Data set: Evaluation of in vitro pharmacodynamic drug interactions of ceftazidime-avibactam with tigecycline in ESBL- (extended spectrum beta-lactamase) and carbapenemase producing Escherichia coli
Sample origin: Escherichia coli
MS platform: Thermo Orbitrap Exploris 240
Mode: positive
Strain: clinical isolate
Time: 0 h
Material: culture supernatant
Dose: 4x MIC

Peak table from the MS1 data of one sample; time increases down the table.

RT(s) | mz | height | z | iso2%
513 | 298.1369 | 2.0e6 | 1 | -
513 | 117.0737 | 1.9e6 | - | -
513 | 173.1282 | 7.9e5 | 1 | -
513 | 132.9870 | 5.3e5 | - | -
514 | 403.1754 | 6.5e5 | 1 | -
514 | 351.1658 | 5.6e5 | 1 | -
515 | 221.0030 | 7.4e5 | - | -
515 | 194.1021 | 6.0e5 | - | -
515 | 364.1975 | 4.9e5 | 1 | -
515 | 72.0806 | 5.1e6 | 1 | -
515 | 166.0860 | 5.0e6 | - | -
515 | 228.1704 | 5.4e5 | - | -
516 | 150.0581 | 3.6e6 | - | -
517 | 289.0903 | 1.1e6 | 1 | -
517 | 458.3332 | 8.3e5 | 1 | -
517 | 241.1156 | 7.0e5 | - | -
517 | 269.1509 | 7.0e5 | - | -
517 | 317.1815 | 5.3e5 | - | -
517 | 436.1797 | 5.3e5 | - | -
517 | 269.1528 | 5.0e5 | - | -
518 | 295.1284 | 5.1e6 | 1 | -
518 | 317.1104 | 9.1e5 | - | -
518 | 268.1265 | 8.3e5 | - | -
519 | 166.0860 | 5.4e6 | - | -
519 | 132.0653 | 1.4e6 | - | -
521 | 117.0737 | 2.1e6 | 1 | -
521 | 459.2555 | 8.5e5 | 1 | -
522 | 401.2866 | 4.3e6 | 1 | -
522 | 445.2288 | 5.8e5 | - | -
523 | 271.1646 | 5.6e5 | - | -
523 | 559.2954 | 5.3e5 | 1 | -
523 | 388.1509 | 5.1e5 | - | -
524 | 269.1699 | 1.1e6 | - | -
525 | 118.0860 | 5.9e6 | - | -
525 | 150.0581 | 3.7e6 | - | -
525 | 237.0901 | 3.2e6 | 1 | 5
525 | 133.0315 | 1.1e6 | - | -
525 | 226.1548 | 7.4e5 | - | -
525 | 233.1493 | 5.9e5 | - | -
526 | 270.1576 | 2.0e6 | 1 | -
527 | 364.1611 | 1.7e6 | 1 | -
527 | 223.1551 | 6.9e5 | - | -
527 | 391.2369 | 5.5e5 | 1 | -
527 | 110.0703 | 5.2e5 | - | -
528 | 332.1811 | 2.1e6 | 1 | -
528 | 276.1371 | 1.2e6 | 1 | -
528 | 282.1420 | 6.6e5 | - | -
528 | 201.1231 | 1.3e6 | - | -
528 | 354.1630 | 1.1e6 | 1 | -
528 | 268.1266 | 8.2e5 | - | -
528 | 346.1967 | 6.8e5 | - | -
528 | 263.1386 | 6.3e5 | - | -
528 | 241.1155 | 5.1e5 | - | -
529 | 260.1602 | 2.2e6 | 1 | -
529 | 366.1630 | 1.7e6 | 1 | -
529 | 86.0599 | 8.3e5 | - | -
529 | 145.0969 | 6.2e5 | - | -
529 | 424.2074 | 5.2e5 | - | -
531 | 275.2073 | 2.0e6 | - | -
531 | 269.1105 | 1.7e6 | 1 | -
531 | 197.0894 | 1.4e6 | - | -
531 | 285.1666 | 1.2e6 | 1 | -
531 | 431.2496 | 6.9e5 | 1 | -
531 | 216.1340 | 6.1e5 | - | -
531 | 192.0864 | 5.9e5 | - | -
531 | 112.0755 | 5.3e5 | - | -
532 | 393.1799 | 3.1e6 | 1 | 5
532 | 414.1979 | 2.4e6 | 1 | -
532 | 415.1617 | 1.5e6 | 1 | -
532 | 289.1866 | 9.2e5 | - | -
532 | 423.2709 | 8.1e5 | 1 | -
532 | 541.3447 | 7.4e5 | - | -
532 | 245.1374 | 6.8e5 | - | -
532 | 558.2873 | 6.7e5 | - | -
532 | 651.3558 | 5.9e5 | - | -
533 | 159.1126 | 1.9e6 | - | -
533 | 281.1128 | 9.0e5 | - | -
533 | 410.1918 | 7.7e5 | - | -
534 | 253.1180 | 4.3e6 | 1 | -
534 | 227.0999 | 3.4e6 | 1 | -
534 | 206.1214 | 2.3e6 | - | -
534 | 182.0809 | 1.1e6 | - | -
534 | 272.1601 | 8.5e5 | 1 | -
534 | 426.2454 | 7.8e5 | - | -
534 | 317.1815 | 7.7e5 | - | -
535 | 72.0806 | 4.4e6 | - | -
535 | 339.1659 | 1.2e6 | - | -
536 | 354.1630 | 1.2e6 | - | -
536 | 511.2367 | 1.1e6 | - | -
536 | 490.2585 | 8.3e5 | - | -
536 | 359.2493 | 5.3e5 | - | -
537 | 251.1405 | 2.6e6 | 1 | -
537 | 332.1811 | 1.6e6 | 1 | 21
537 | 250.1442 | 8.0e5 | - | -
537 | 305.1079 | 5.5e5 | - | -
538 | 488.2859 | 2.6e6 | 1 | -
538 | 559.3803 | 2.2e6 | 1 | -
538 | 176.0915 | 1.2e6 | - | -
539 | 373.2803 | 1.4e6 | - | -
539 | 332.3307 | 1.1e6 | 1 | -
540 | 443.2241 | 1.5e6 | 1 | -
540 | 348.1760 | 1.3e6 | - | -
540 | 261.0901 | 9.9e5 | - | -
540 | 291.0971 | 7.8e5 | - | -
540 | 370.1579 | 6.6e5 | - | -
541 | 424.2071 | 2.4e6 | 1 | -
541 | 519.2287 | 1.8e6 | - | -
541 | 87.0439 | 1.5e6 | - | -
541 | 334.1393 | 1.1e6 | - | -
541 | 69.0333 | 6.3e5 | - | -
541 | 541.2110 | 5.6e5 | - | -
541 | 148.0602 | 1.2e6 | - | -
541 | 543.2624 | 8.3e5 | - | -
542 | 521.2809 | 3.9e6 | 1 | -
542 | 361.2713 | 1.6e6 | - | -
542 | 86.0598 | 9.1e5 | - | -
542 | 262.1409 | 7.3e5 | - | -
542 | 299.0999 | 7.3e5 | - | -
542 | 622.3281 | 7.1e5 | - | -
543 | 122.0770 | 5.8e6 | - | -
543 | 123.0778 | 5.7e6 | - | -
543 | 86.0962 | 5.4e6 | - | -
543 | 362.1917 | 5.0e6 | 1 | -
543 | 122.0991 | 4.4e6 | - | -
543 | 489.2547 | 2.8e6 | - | -
543 | 122.0870 | 1.7e6 | - | -
543 | 575.3021 | 1.4e6 | - | -
543 | 104.0727 | 1.3e6 | - | -
543 | 360.2616 | 1.0e6 | - | -
543 | 442.2290 | 8.9e5 | - | -
543 | 105.0674 | 6.5e5 | - | -
543 | 758.3057 | 4.9e5 | - | -
544 | 228.4167 | 1.2e6 | - | -
544 | 131.1177 | 7.3e5 | - | -
545 | 336.1913 | 1.9e6 | 1 | -
545 | 337.1478 | 1.9e6 | - | -
545 | 244.1289 | 1.6e6 | - | -
545 | 421.2551 | 1.3e6 | - | -
545 | 386.1917 | 8.2e5 | - | -
545 | 539.2810 | 7.0e5 | - | -
545 | 144.0629 | 6.6e5 | - | -
545 | 218.1150 | 5.6e5 | - | -
546 | 308.1236 | 2.3e6 | 1 | -
546 | 301.1501 | 1.9e6 | 1 | -
546 | 384.1735 | 1.5e6 | - | -
546 | 473.2347 | 1.2e6 | - | -
546 | 596.3022 | 1.0e6 | 1 | -
546 | 531.2763 | 1.0e6 | - | -
546 | 505.2317 | 9.3e5 | - | -
546 | 460.3122 | 8.9e5 | - | -
546 | 84.0442 | 8.4e5 | - | -
546 | 193.1312 | 8.2e5 | - | -
546 | 556.2715 | 7.1e5 | - | -
546 | 410.2027 | 6.8e5 | - | -
546 | 70.0637 | 5.9e5 | - | -
546 | 712.3601 | 5.7e5 | - | -
546 | 249.1252 | 5.3e5 | - | -
547 | 124.0787 | 1.0e6 | - | -
547 | 148.0773 | 6.5e5 | - | -
548 | 122.0999 | 1.8e6 | - | -
548 | 287.1031 | 1.4e6 | 1 | -
548 | 414.1976 | 1.3e6 | - | -
548 | 359.1919 | 1.1e6 | 1 | -
548 | 367.1583 | 7.8e5 | - | -
548 | 495.2161 | 7.3e5 | - | -
548 | 164.0291 | 6.5e5 | - | -
548 | 184.0713 | 6.4e5 | - | -
549 | 289.1864 | 6.6e5 | - | -
549 | 176.1027 | 5.9e5 | - | -
549 | 260.1601 | 5.0e5 | - | -
551 | 424.2072 | 1.6e6 | - | -
551 | 283.1394 | 1.4e6 | - | -
551 | 217.1290 | 1.4e6 | - | -
551 | 86.0599 | 1.1e6 | - | -
551 | 738.3762 | 5.8e5 | - | -
551 | 201.1231 | 5.5e5 | - | -
551 | 98.0598 | 5.3e5 | - | -
552 | 521.2808 | 2.4e6 | - | -
552 | 368.2287 | 2.2e6 | 1 | -
552 | 332.1811 | 2.1e6 | 1 | -
552 | 345.1764 | 1.7e6 | 1 | -
552 | 134.0809 | 1.3e6 | - | -
552 | 543.2628 | 6.5e5 | - | -
552 | 306.1655 | 6.3e5 | - | -
552 | 622.3279 | 5.4e5 | - | -
552 | 189.0867 | 5.2e5 | - | -
552 | 104.0527 | 5.1e5 | - | -
553 | 72.0806 | 4.2e6 | - | -
553 | 148.0602 | 7.9e5 | - | -
554 | 322.1426 | 2.8e6 | 1 | 8
554 | 475.2391 | 2.1e6 | 1 | -
554 | 237.0901 | 9.0e5 | - | -
555 | 283.1285 | 3.1e6 | 1 | -
555 | 357.1764 | 2.9e6 | 1 | -
555 | 318.1655 | 1.4e6 | 1 | -
555 | 334.1393 | 1.3e6 | 1 | -
555 | 271.1510 | 6.7e5 | - | -
555 | 349.1502 | 5.1e5 | 1 | -
556 | 589.3655 | 2.1e6 | 1 | 4
556 | 239.1023 | 1.5e6 | 1 | -
556 | 487.2504 | 1.0e6 | - | -
556 | 345.1877 | 6.9e5 | - | -
557 | 199.1074 | 9.7e5 | - | -
557 | 455.2243 | 6.3e5 | - | -
558 | 502.3340 | 4.0e6 | 1 | -
558 | 403.1753 | 2.3e6 | 1 | 5
559 | 398.2394 | 9.7e5 | 1 | -
559 | 386.1918 | 8.4e5 | 1 | 59
559 | 146.0809 | 7.4e5 | - | -
559 | 287.1168 | 5.9e5 | - | -
560 | 383.2033 | 9.6e5 | - | -
560 | 325.1502 | 6.7e5 | - | -
560 | 222.0758 | 6.5e5 | - | -
560 | 463.1854 | 5.2e5 | 1 | -
561 | 332.1812 | 1.3e6 | - | -
561 | 724.3722 | 7.7e5 | 1 | -
562 | 247.1285 | 4.2e6 | 1 | -
562 | 444.3175 | 1.5e6 | 1 | -
562 | 183.1126 | 1.1e6 | - | -
562 | 269.1103 | 5.5e5 | - | -
563 | 182.0922 | 4.0e6 | 1 | -
563 | 388.1508 | 2.2e6 | 1 | 5
563 | 199.1075 | 1.9e6 | 1 | -
563 | 581.2952 | 5.9e5 | 1 | -
564 | 685.3503 | 5.1e5 | 1 | -
565 | 90.0548 | 4.6e6 | - | -
565 | 249.0979 | 1.3e6 | 1 | -
566 | 166.0860 | 5.8e6 | - | -
566 | 386.2030 | 1.2e6 | 1 | -
566 | 303.1448 | 8.5e5 | - | -
566 | 289.0903 | 8.4e5 | 1 | -
566 | 198.1235 | 5.7e5 | - | -
566 | 265.1292 | 1.7e6 | 1 | -
566 | 149.0265 | 9.8e5 | - | -
566 | 287.1477 | 9.8e5 | - | -
566 | 75.0261 | 6.6e5 | - | -
566 | 74.0235 | 6.1e5 | - | -
566 | 188.0350 | 6.0e5 | - | -
567 | 487.2028 | 6.8e5 | - | -
568 | 123.0843 | 4.0e6 | - | -
568 | 393.2492 | 2.5e6 | 1 | -
568 | 467.2607 | 1.0e6 | 1 | -
568 | 487.2394 | 5.3e5 | 1 | -
569 | 279.1448 | 4.7e6 | 1 | -
569 | 304.1499 | 1.2e6 | 1 | -
569 | 456.3176 | 8.0e5 | - | -
570 | 345.1765 | 2.0e6 | 1 | -
570 | 476.2823 | 5.1e5 | 1 | -
571 | 72.0806 | 4.5e6 | - | -
571 | 150.0581 | 3.3e6 | - | -
571 | 269.1104 | 5.0e5 | - | -
572 | 247.1286 | 5.4e6 | 1 | -
572 | 440.2247 | 1.4e6 | 1 | 28
572 | 183.1126 | 1.3e6 | - | -
572 | 431.2132 | 1.2e6 | 1 | -
572 | 222.0758 | 6.0e5 | - | -
572 | 368.1924 | 5.4e5 | - | -
573 | 261.0901 | 4.2e6 | 1 | 6
573 | 133.0315 | 1.1e6 | - | -
574 | 373.2554 | 1.7e6 | 1 | -
574 | 301.0824 | 1.0e6 | 1 | -
574 | 642.3081 | 7.8e5 | 1 | -
575 | 244.1289 | 3.5e6 | 1 | -
575 | 449.2138 | 3.0e6 | 1 | -
575 | 465.2008 | 2.6e6 | 1 | -
575 | 558.2873 | 2.2e6 | 1 | 8
575 | 189.1231 | 1.7e6 | 1 | -
575 | 495.2555 | 7.0e5 | 1 | -
575 | 459.2444 | 6.5e5 | 1 | -
575 | 315.1771 | 6.4e5 | 1 | -
575 | 365.1050 | 6.1e5 | - | -
576 | 150.0581 | 3.7e6 | - | -
576 | 180.0864 | 1.4e6 | - | -
577 | 302.1819 | 1.5e6 | 1 | -
577 | 362.1918 | 1.1e6 | 1 | -
577 | 652.2927 | 6.1e5 | 1 | -
577 | 276.1550 | 4.9e5 | - | -
578 | 736.3609 | 2.5e6 | 1 | 9
578 | 303.1295 | 6.6e5 | 1 | -
578 | 543.2765 | 6.6e5 | - | -
578 | 721.3136 | 6.5e5 | 1 | -
579 | 265.0850 | 9.2e5 | - | -
579 | 403.2184 | 5.3e5 | - | -
579 | 442.2402 | 4.9e5 | - | -
580 | 72.0806 | 5.9e6 | 1 | -
580 | 488.2344 | 8.7e5 | 1 | -
580 | 506.2965 | 8.6e5 | - | -
581 | 355.1972 | 2.1e6 | 1 | -
581 | 239.1024 | 2.0e6 | 1 | -
581 | 304.2994 | 7.3e5 | - | -
581 | 289.1501 | 7.2e5 | - | -
581 | 656.3236 | 6.7e5 | - | -
581 | 104.0527 | 6.3e5 | - | -
582 | 416.2135 | 8.2e5 | 1 | -
582 | 248.1320 | 5.2e5 | - | -
583 | 318.1655 | 2.5e6 | 1 | -
583 | 501.3135 | 8.1e5 | 1 | -
584 | 575.3024 | 7.4e5 | 1 | -
584 | 272.1714 | 5.0e5 | - | -
585 | 244.1653 | 1.7e6 | 1 | -
585 | 241.1181 | 1.1e6 | - | -
585 | 259.1421 | 8.2e5 | - | -
586 | 150.0581 | 3.6e6 | - | -
586 | 331.1721 | 1.5e6 | 1 | -
586 | 203.1137 | 1.4e6 | - | -
586 | 340.1870 | 1.1e6 | 1 | -
586 | 267.1085 | 1.1e6 | - | -
586 | 560.3027 | 6.7e5 | - | -
587 | 287.1710 | 3.8e6 | - | -
587 | 511.2504 | 3.0e6 | 1 | 5
587 | 553.8005 | 1.9e6 | 2 | -
587 | 328.1975 | 1.7e6 | - | -
587 | 206.1021 | 1.0e6 | 1 | -
587 | 301.1503 | 7.4e5 | - | -
587 | 605.3130 | 6.9e5 | 1 | -
587 | 430.1928 | 5.8e5 | - | -
588 | 288.2026 | 3.5e6 | 1 | -
588 | 357.1876 | 2.0e6 | 1 | -
588 | 303.1659 | 1.3e6 | - | -
588 | 304.1499 | 1.0e6 | - | -
588 | 427.1817 | 8.3e5 | - | -
588 | 311.1346 | 7.5e5 | - | -
588 | 243.1449 | 6.9e5 | - | -
588 | 630.3085 | 6.0e5 | 1 | -
589 | 76.0391 | 5.8e6 | - | -
589 | 203.1024 | 1.7e6 | - | -
589 | 192.0864 | 6.6e5 | - | -
589 | 129.0656 | 5.7e5 | - | -
590 | 246.1446 | 2.0e6 | 1 | -
590 | 74.0599 | 1.9e6 | - | -
590 | 626.3128 | 9.9e5 | 1 | -
590 | 536.3183 | 9.0e5 | 1 | -
590 | 617.3606 | 7.2e5 | 1 | -
590 | 269.1507 | 6.6e5 | - | -
590 | 288.1743 | 5.1e5 | - | -
591 | 598.3185 | 7.6e5 | 1 | -
592 | 166.0860 | 5.9e6 | - | -
592 | 104.0704 | 5.1e6 | - | -
592 | 465.2008 | 1.8e6 | - | -
593 | 334.1605 | 3.1e6 | 1 | -
593 | 265.0851 | 2.8e6 | 1 | 6
593 | 120.0806 | 2.0e6 | - | -
593 | 616.2925 | 1.4e6 | 1 | -
593 | 274.1395 | 8.1e5 | - | -
593 | 275.1235 | 6.7e5 | - | -
593 | 473.1873 | 6.6e5 | - | -
593 | 201.1232 | 6.1e5 | - | -
594 | 118.0861 | 5.0e6 | - | -
594 | 298.1869 | 1.9e6 | 1 | -
594 | 274.1758 | 1.0e6 | 1 | 16
594 | 370.1580 | 9.9e5 | 1 | -
594 | 410.1918 | 5.2e5 | - | -
595 | 376.1710 | 2.6e6 | 1 | -
595 | 287.1478 | 1.2e6 | - | -
596 | 468.2083 | 1.7e6 | 1 | -
596 | 437.2502 | 1.1e6 | 1 | -
596 | 594.2973 | 5.0e5 | 1 | -
597 | 390.1867 | 2.2e6 | 1 | -
597 | 483.2556 | 1.8e6 | 1 | -
597 | 274.1870 | 8.8e5 | 1 | -
598 | 186.1235 | 2.7e6 | - | -
598 | 408.1761 | 1.6e6 | 1 | -
598 | 488.3073 | 6.9e5 | - | -
599 | 423.2597 | 5.1e6 | 1 | -
599 | 161.0919 | 2.4e6 | 1 | -
599 | 291.1423 | 1.7e6 | 1 | -
599 | 269.1508 | 9.8e5 | - | -
600 | 170.0922 | 1.5e6 | - | -
601 | 258.1098 | 2.4e6 | 1 | -
601 | 148.0602 | 1.7e6 | - | -
602 | 284.1713 | 1.2e6 | 1 | 18
602 | 260.1967 | 8.7e5 | - | -
602 | 122.0781 | 5.0e5 | - | -
602 | 446.2968 | 1.9e6 | 1 | -
602 | 258.1559 | 7.5e5 | 1 | -
603 | 72.0806 | 5.2e6 | - | -
603 | 493.2498 | 2.8e6 | 1 | 6
603 | 248.1260 | 1.2e6 | - | -
603 | 580.2817 | 1.0e6 | 1 | 76
603 | 72.0794 | 8.0e5 | - | -
603 | 229.1180 | 7.3e5 | - | -
603 | 130.0496 | 5.7e5 | - | -
604 | 118.0861 | 4.6e6 | - | -
604 | 104.0704 | 4.4e6 | - | -
604 | 334.1605 | 3.4e6 | 1 | -
604 | 537.2185 | 1.2e6 | 1 | -
604 | 106.0497 | 9.2e5 | - | -
604 | 179.1282 | 6.1e5 | - | -
605 | 269.1131 | 3.6e6 | 1 | -
605 | 475.2392 | 1.9e6 | 1 | -
605 | 74.0599 | 1.8e6 | - | -
605 | 122.0783 | 5.0e5 | - | -
606 | 313.0792 | 9.0e5 | 1 | -
606 | 624.2974 | 5.5e5 | 1 | -
607 | 190.1184 | 2.3e6 | - | -
607 | 60.0442 | 2.3e6 | - | -
607 | 403.2183 | 6.6e5 | 1 | -
608 | 133.0606 | 2.6e6 | - | -
608 | 414.2091 | 1.7e6 | 1 | -
608 | 256.1423 | 7.1e5 | - | -
